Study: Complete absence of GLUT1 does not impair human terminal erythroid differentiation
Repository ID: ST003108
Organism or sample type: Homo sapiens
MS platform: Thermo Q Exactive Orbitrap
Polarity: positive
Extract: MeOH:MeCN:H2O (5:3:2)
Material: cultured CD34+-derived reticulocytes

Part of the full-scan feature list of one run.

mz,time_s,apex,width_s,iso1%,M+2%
175.954,228,7.1e4,8,-,-
125.956,228,5.7e4,9,-,-
142.949,228,5.2e4,4,-,-
190.967,228,1.9e5,8,-,-
271.916,228,1.8e5,5,-,-
224.988,228,1.4e5,6,-,-
518.321,228,1.1e5,2,-,-
317.659,228,1.1e5,3,-,-
145.973,228,9.4e4,4,-,-
312.854,228,8.3e4,4,-,-
276.633,228,7.6e4,3,-,-
347.109,228,5.9e4,2,-,-
281.141,228,5.8e4,5,-,-
157.994,229,1.3e5,6,-,-
69.495,229,9.4e4,5,-,-
108.525,229,6.6e4,5,-,-
346.108,229,7.4e4,4,-,-
130.933,229,6.3e4,7,-,-
275.633,230,2.1e5,3,-,-
78.501,230,1.0e5,3,-,-
300.896,230,9.4e4,14,-,-
123.967,230,6.3e4,3,-,-
192.964,230,5.8e4,6,-,-
203.971,230,2.0e5,3,-,-
116.071,230,1.7e5,11,-,-
160.949,230,1.4e5,4,-,-
286.906,230,1.2e5,4,-,-
116.968,230,1.0e5,19,-,-
249.913,230,9.1e4,7,-,-
256.915,230,7.9e4,5,-,-
288.640,230,1.1e5,7,-,-
243.884,231,2.0e5,5,-,-
779.608,231,1.5e5,4,-,-
714.892,231,7.2e4,5,-,-
136.062,231,6.8e4,6,-,-
366.797,231,5.6e4,3,-,-
74.097,231,4.8e4,2,-,-
158.949,231,2.3e5,8,-,-
245.879,231,9.8e4,4,-,-
779.426,231,7.9e4,3,-,-
92.037,231,6.6e4,7,-,-
94.547,232,1.0e5,5,-,-
522.354,232,1.0e5,5,-,-
285.910,232,6.3e4,3,-,-
313.905,232,5.6e4,2,-,-
536.164,232,4.5e4,3,-,-
199.029,232,6.7e4,3,-,-
275.106,232,5.1e4,3,-,-
239.888,232,3.0e5,5,-,-
254.915,232,1.7e5,7,-,-
129.952,232,4.1e4,2,-,-
242.883,233,2.6e5,6,-,-
280.915,233,2.6e5,6,-,-
92.007,233,2.2e5,11,-,-
114.972,233,2.0e5,4,-,-
215.979,233,1.7e5,6,-,-
779.517,233,1.5e5,3,-,-
153.959,233,1.4e5,6,-,-
200.857,233,8.4e4,6,-,-
355.875,233,6.8e4,6,-,-
322.076,233,5.9e4,3,-,-
226.896,233,4.8e4,3,-,-
295.918,233,4.7e4,3,-,-
410.758,233,4.2e4,2,-,-
130.008,233,2.6e5,23,-,-
119.957,233,1.6e5,19,-,-
274.857,233,1.2e5,6,-,-
89.003,233,1.1e5,4,-,-
310.854,233,1.1e5,4,-,-
267.831,233,8.5e4,10,-,-
80.050,233,8.2e4,31,-,-
714.807,233,7.9e4,3,-,-
308.857,233,1.7e5,6,-,-
714.724,233,1.5e5,7,-,-
132.930,233,9.3e4,16,-,-
314.849,234,1.2e5,11,-,-
119.026,234,9.8e4,11,-,-
387.813,234,8.3e4,7,-,-
224.128,234,5.6e4,4,-,-
183.985,234,3.0e5,11,-,-
224.011,234,2.6e5,9,-,-
303.883,234,1.8e5,6,-,-
420.787,234,1.5e5,5,-,-
153.982,234,1.2e5,12,-,-
135.992,234,1.2e5,10,-,-
173.956,234,1.2e5,9,-,-
270.886,234,1.2e5,7,-,-
78.499,234,1.1e5,14,-,-
313.928,234,1.1e5,12,-,-
285.399,234,1.0e5,5,-,-
294.862,234,7.2e4,26,-,-
213.889,234,1.2e5,8,-,-
201.991,234,6.6e4,12,-,-
157.006,234,6.5e4,2,-,-
83.518,234,5.7e4,5,-,-
159.986,234,4.8e4,3,-,-
714.641,235,1.1e5,2,-,-
115.980,235,2.0e5,10,-,-
204.941,235,1.8e5,3,-,-
129.958,235,1.6e5,12,-,-
301.886,235,1.4e5,6,-,-
275.864,235,1.4e5,10,-,-
126.955,235,1.3e5,7,-,-
180.022,235,1.3e5,9,-,-
68.490,235,1.1e5,9,-,-
433.819,235,1.1e5,4,-,-
319.888,235,9.0e4,9,-,-
166.983,235,8.9e4,13,-,-
454.693,235,7.7e4,8,-,-
227.982,235,7.2e4,8,-,-
94.966,235,6.8e4,9,-,-
89.530,235,5.5e4,9,-,-
142.110,235,4.6e4,4,-,-
155.987,235,3.1e5,8,-,-
139.995,235,1.8e5,8,-,-
130.533,235,1.7e5,10,-,-
143.039,235,1.7e5,19,-,-
316.891,235,1.4e5,6,-,-
395.795,235,7.8e4,10,-,-
255.938,235,7.7e4,8,-,-
121.957,235,7.6e4,13,-,-
108.525,235,5.9e4,3,-,-
90.510,236,3.0e5,11,-,-
197.000,236,2.8e5,11,-,-
95.974,236,2.5e5,11,-,-
70.943,236,1.4e5,13,-,-
89.003,236,1.3e5,2,-,-
175.492,236,1.0e5,9,-,-
366.797,236,9.9e4,9,-,-
90.904,236,9.5e4,8,-,-
156.966,236,8.8e4,4,-,-
354.768,236,1.7e5,9,-,-
316.796,236,1.3e5,10,-,-
102.509,236,1.2e5,5,-,-
133.974,236,1.2e5,2,-,-
714.474,236,1.1e5,4,-,-
236.833,236,1.1e5,12,-,-
264.886,236,1.1e5,3,-,-
99.514,236,9.8e4,4,-,-
356.766,236,7.3e4,12,-,-
145.035,236,6.1e4,2,-,-
464.722,236,2.7e5,7,-,-
258.886,236,2.0e5,22,-,-
112.972,236,1.2e5,13,-,-
301.904,236,1.1e5,8,-,-
505.748,236,1.1e5,6,-,-
495.719,236,8.5e4,6,-,-
181.993,236,8.2e4,12,-,-
160.970,236,7.8e4,8,-,-
110.964,236,6.9e4,10,-,-
466.722,236,6.3e4,6,-,-
179.092,237,2.8e5,3,-,-
122.071,237,2.3e5,3,-,-
105.520,237,1.2e5,9,-,-
327.918,237,9.0e4,8,-,-
184.427,237,1.0e5,4,-,-
363.789,237,9.2e4,9,-,-
184.989,237,9.1e4,10,-,-
263.908,237,7.0e4,8,-,-
147.983,237,5.5e4,4,-,-
299.912,237,1.9e5,9,-,-
300.920,237,1.8e5,9,-,-
190.943,237,9.5e4,9,-,-
349.810,237,6.9e4,7,-,-
120.965,237,6.8e4,10,-,-
84.064,237,6.6e4,10,-,-
392.792,237,6.6e4,10,-,-
114.074,237,6.0e4,10,-,-
234.390,237,5.5e4,2,-,-
199.001,237,4.9e4,6,-,-
250.858,237,4.7e4,7,-,-
305.899,238,3.1e5,8,-,-
331.914,238,1.2e5,10,-,-
173.956,238,1.1e5,6,-,-
160.964,238,8.8e4,15,-,-
82.000,238,8.2e4,7,-,-
250.385,238,7.6e4,6,-,-
127.975,238,7.0e4,6,-,-
201.865,238,6.8e4,5,-,-
157.006,238,6.3e4,3,-,-
462.726,238,6.2e4,5,-,-
170.985,238,5.6e4,12,-,-
283.898,238,4.6e4,4,-,-
247.863,238,1.2e5,8,-,-
132.975,238,7.4e4,11,-,-
263.889,238,6.2e4,4,-,-
151.986,238,4.8e4,5,-,-
88.010,238,3.9e4,2,-,-
69.495,238,2.2e5,8,-,-
162.472,238,1.3e5,5,-,-
76.040,238,9.5e4,2,-,-
290.887,238,7.6e4,9,-,-
226.896,238,5.8e4,8,-,-
150.988,238,1.8e5,5,-,-
113.071,238,1.2e5,1,-,-
183.982,238,1.2e5,12,-,-
714.808,238,1.0e5,3,-,-
109.962,238,9.3e4,10,-,-
117.028,239,3.1e5,12,-,-
153.998,239,1.2e5,11,-,-
273.090,239,6.0e4,3,-,-
124.968,239,5.7e4,9,-,-
260.877,239,4.7e4,3,-,-
153.993,239,3.0e5,19,-,-
129.979,239,1.9e5,11,-,-
247.943,239,1.8e5,11,-,-
234.956,239,1.6e5,17,-,-
336.802,239,1.4e5,7,-,-
243.395,239,1.2e5,7,-,-
244.907,239,1.1e5,5,-,-
101.012,239,9.7e4,6,-,-
172.862,239,8.5e4,9,-,-
582.657,239,8.2e4,8,-,-
193.433,239,7.3e4,7,-,-
200.972,239,2.5e5,41,-,-
148.474,239,2.5e5,8,-,-
127.972,239,2.1e5,14,-,-
127.961,239,1.6e5,6,-,-
161.969,239,1.5e5,9,-,-
110.953,239,1.5e5,13,-,-
193.989,239,1.4e5,9,-,-
262.877,239,9.7e4,7,-,-
96.011,239,9.4e4,13,-,-
297.867,239,5.6e4,4,-,-
538.722,239,5.3e4,5,-,-
355.875,239,4.9e4,4,-,-
173.984,239,4.8e4,8,-,-
111.024,240,2.7e5,4,-,-
98.016,240,1.5e5,9,-,-
165.994,240,9.7e4,8,-,-
152.489,240,9.5e4,11,-,-
102.013,240,8.8e4,17,-,-
102.128,240,7.0e4,7,-,-
84.995,240,5.7e4,8,-,-
179.990,240,5.7e4,13,-,-
126.960,240,4.7e4,3,-,-
178.949,240,4.2e4,4,-,-
78.501,240,3.1e5,14,-,-
119.014,240,2.8e5,24,-,-
140.981,240,1.1e5,3,-,-
184.428,240,1.0e5,3,-,-
108.525,240,7.4e4,5,-,-
171.959,240,7.1e4,6,-,-
168.998,240,7.0e4,13,-,-
257.898,240,5.9e4,6,-,-
196.993,240,5.7e4,6,-,-
286.891,240,2.5e5,10,-,-
272.902,240,2.3e5,7,-,-
129.934,240,2.0e5,18,-,-
68.496,240,1.6e5,9,-,-
105.954,240,1.5e5,12,-,-
145.973,240,1.3e5,9,-,-
151.937,240,1.2e5,22,-,-
357.823,240,9.7e4,11,-,-
218.867,240,9.2e4,10,-,-
319.793,240,9.1e4,7,-,-
110.941,240,8.9e4,20,-,-
172.990,240,7.8e4,7,-,-
779.699,240,7.7e4,5,-,-
306.894,240,7.3e4,9,-,-
290.912,240,6.6e4,6,-,-
390.837,240,6.0e4,7,-,-
67.936,240,5.9e4,13,-,-
295.918,240,5.5e4,2,-,-
659.901,240,5.3e4,3,-,-
150.964,240,5.3e4,5,-,-
110.009,241,3.1e5,7,-,-
99.011,241,3.0e5,13,-,-
88.005,241,2.5e5,27,-,-
131.962,241,1.6e5,14,-,-
152.962,241,9.9e4,14,-,-
364.797,241,9.9e4,9,-,-
213.946,241,9.5e4,7,-,-
90.948,241,8.4e4,8,-,-
245.855,241,7.1e4,9,-,-
217.860,241,7.0e4,10,-,-
152.977,241,6.0e4,8,-,-
88.010,241,5.9e4,2,-,-
66.492,241,5.7e4,6,-,-
125.957,241,5.0e4,8,-,-
263.876,241,4.9e4,3,-,-
132.004,241,4.7e4,16,-,-
138.480,241,2.3e5,11,-,-
113.941,241,1.2e5,11,-,-
140.966,241,8.0e4,11,-,-
160.972,241,7.9e4,6,-,-
133.960,241,7.8e4,11,-,-
118.943,241,6.7e4,7,-,-
245.865,241,6.5e4,8,-,-
135.925,241,4.8e4,11,-,-
112.956,241,2.4e5,27,-,-
157.974,241,1.6e5,12,-,-
145.985,241,1.4e5,12,-,-
295.870,241,1.4e5,11,-,-
261.894,241,5.9e4,13,-,-
251.928,241,5.6e4,12,-,-
110.509,241,5.3e4,4,-,-
181.977,241,4.1e4,3,-,-
156.977,241,4.1e4,2,-,-
137.964,242,2.9e5,26,-,-
166.991,242,2.5e5,9,-,-
142.956,242,1.6e5,9,-,-
123.964,242,1.5e5,16,-,-
89.003,242,1.1e5,2,-,-
133.974,242,1.1e5,2,-,-
163.965,242,8.1e4,9,-,-
225.889,242,7.0e4,18,-,-
117.980,242,6.4e4,13,-,-
142.949,242,5.5e4,7,-,-
285.910,242,5.0e4,3,-,-
71.941,242,3.8e4,4,-,-
87.506,242,1.2e5,15,-,-
135.970,242,8.4e4,11,-,-
117.967,242,5.5e4,10,-,-
130.933,242,5.9e4,8,-,-
206.938,242,4.1e4,7,-,-
193.930,243,2.5e5,27,-,-
152.477,243,2.3e5,10,-,-
84.938,243,6.4e4,5,-,-
166.475,243,4.9e4,6,-,-
147.983,243,4.8e4,3,-,-
263.889,243,3.7e4,3,-,-
94.946,243,3.3e4,4,-,-
93.005,243,2.9e4,3,-,-
142.966,243,9.7e4,20,-,-
85.946,243,7.3e4,16,-,-
217.949,243,7.3e4,3,-,-
149.966,243,5.1e4,17,-,-
138.964,243,4.1e4,6,-,-
267.831,243,3.9e4,5,-,-
304.891,243,1.3e5,20,-,-
124.978,243,9.4e4,12,-,-
322.076,243,5.6e4,8,-,-
190.967,243,5.0e4,4,-,-
152.972,243,4.1e4,6,-,-
66.952,243,3.1e4,5,-,-
125.472,243,2.9e4,3,-,-
77.501,244,1.6e5,10,-,-
354.931,244,3.4e4,2,-,-
122.964,244,2.1e5,3,-,-
101.012,244,8.5e4,3,-,-
74.531,244,5.9e4,5,-,-
184.961,244,4.7e4,23,-,-
215.459,244,4.2e4,8,-,-
147.970,244,1.9e5,17,-,-
267.900,244,5.4e4,11,-,-
123.970,244,3.8e4,5,-,-
118.960,244,2.8e4,4,-,-
86.506,245,5.9e4,19,-,-
100.063,245,5.3e4,5,-,-
133.975,245,1.2e5,16,-,-
137.483,245,3.0e4,2,-,-
239.106,245,3.0e4,16,-,-
301.140,246,3.7e4,11,-,-
86.007,246,1.6e5,26,-,-
122.071,246,5.4e4,3,-,-
163.998,246,3.8e4,4,-,-
129.954,246,3.0e4,20,-,-
179.092,247,4.2e4,4,-,-
310.855,247,3.7e4,8,-,-
413.265,247,2.7e4,6,-,-
197.992,247,2.6e4,3,-,-
140.082,247,2.9e5,4,-,-
227.982,247,6.4e4,7,-,-
311.453,247,5.2e4,10,-,-
83.536,247,3.2e4,4,-,-
295.896,247,3.1e4,9,-,-
119.514,247,3.1e4,2,-,-
210.932,247,2.7e4,11,-,-
149.956,247,2.6e4,7,-,-
345.893,248,4.7e4,15,-,-
263.865,248,4.1e4,15,-,-
148.953,248,4.3e4,11,-,-
224.881,248,2.9e4,9,-,-
248.900,248,2.3e4,5,-,-
112.976,248,2.1e4,2,-,-
171.993,248,2.7e5,15,-,-
172.977,248,2.0e5,35,-,-
70.959,248,5.0e4,16,-,-
120.965,248,2.9e4,12,-,-
162.002,248,2.6e4,16,-,-
180.967,248,2.1e4,4,-,-
276.896,249,1.6e5,17,-,-
117.935,249,1.3e5,32,-,-
204.086,249,4.3e4,13,-,-
274.901,249,3.3e4,11,-,-
187.960,249,3.0e4,14,-,-
152.977,249,2.8e4,7,-,-
156.975,249,2.8e4,4,-,-
114.948,249,2.7e4,13,-,-
135.992,249,2.6e4,3,-,-
137.923,249,2.3e4,6,-,-
100.040,249,6.0e4,7,-,-
159.945,249,3.5e4,34,-,-
129.951,249,3.0e4,20,-,-
88.933,249,2.2e4,7,-,-
72.045,249,2.0e4,3,-,-
226.954,249,3.9e4,11,-,-
148.932,249,2.8e4,3,-,-
662.006,249,2.5e4,8,-,-
